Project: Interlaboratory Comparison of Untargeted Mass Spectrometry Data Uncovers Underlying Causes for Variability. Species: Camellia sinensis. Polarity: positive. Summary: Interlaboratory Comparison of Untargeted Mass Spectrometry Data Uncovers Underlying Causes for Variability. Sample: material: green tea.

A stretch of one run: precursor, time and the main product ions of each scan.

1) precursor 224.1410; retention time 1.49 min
strong (>30%): 165.0546 121.0657
medium (5-30%): 93.0701 97.9693 79.0536 166.0586 141.9556
weak (<5%): 101.9500 119.0501 60.0812 113.9641

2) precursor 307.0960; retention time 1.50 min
strong (>30%): 139.0400
medium (5-30%): 181.0501 251.9944 163.0397 140.0432 151.0392
weak (<5%): 169.0497 205.9887 233.9837 195.0656

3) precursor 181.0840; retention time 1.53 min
strong (>30%): 163.0623 97.9692 138.0666 137.0826
medium (5-30%): 163.0397 141.9589 135.0667 110.0719 108.0557 164.0622 135.0446 170.0801 113.9645 122.0596 98.9622 100.9328
weak (<5%): 96.0566

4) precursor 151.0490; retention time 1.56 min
strong (>30%): 113.9642 72.9373
medium (5-30%): 123.0451 133.0289 111.9687
weak (<5%): 70.9580 135.0446

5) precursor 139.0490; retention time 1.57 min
strong (>30%): 102.0133 98.9607 98.9847 121.0285 111.0435
medium (5-30%): 100.9577 65.0382 93.0344 86.0033 121.9719 120.0242 83.0488 112.0479 95.0517 80.9438 96.9608 80.9731 116.9725

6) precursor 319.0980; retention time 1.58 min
strong (>30%): 151.0403 139.0396
medium (5-30%): 301.0724 163.0394 181.0498 179.0339 259.0596 152.0419 233.0797 193.0494 169.0497 153.0547 231.0650 189.0546 153.0181 275.0572 140.0440 305.0602

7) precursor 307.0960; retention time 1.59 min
strong (>30%): 139.0399
medium (5-30%): 163.0404 181.0499 140.0426 151.0400
weak (<5%): 169.0510 230.9172 223.0592

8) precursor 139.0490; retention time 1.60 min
strong (>30%): 102.0134 98.9618 100.9576 98.9855
medium (5-30%): 121.0750 97.9674 60.9875 86.0032 96.9611 76.9988 80.9722 65.0374 111.0419 116.0040 107.0003 110.0702 95.0118 111.0522

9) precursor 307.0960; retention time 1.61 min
strong (>30%): 139.0399
medium (5-30%): 163.0389 230.9158 140.0420 151.0407 181.0491
weak (<5%): 223.0611 247.0584 169.0502

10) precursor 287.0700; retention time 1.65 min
strong (>30%): 207.9458 248.9727 205.9910 249.9801
medium (5-30%): 139.0397 164.9635 165.0186 245.0424 179.0390 225.9538 204.9888 269.0425 208.9463 203.0341 233.0445 219.0664 123.0450 245.0571

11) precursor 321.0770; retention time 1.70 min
strong (>30%): 139.0395
medium (5-30%): 305.0653 183.0297 275.0562 303.0516 151.0398 155.0347 140.0435 257.0429 229.0500 125.0246 153.0190 247.0607
weak (<5%): 127.0405 277.0697 276.0603 233.0428 304.0529

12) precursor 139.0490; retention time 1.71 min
strong (>30%): 102.0141 98.9610 111.0452 98.9850 100.9570
medium (5-30%): 93.0326 97.9698 86.0044 121.0290 96.9589 116.0052 97.9944 120.0266 80.9459 65.0386 76.9999 116.9713 100.9645
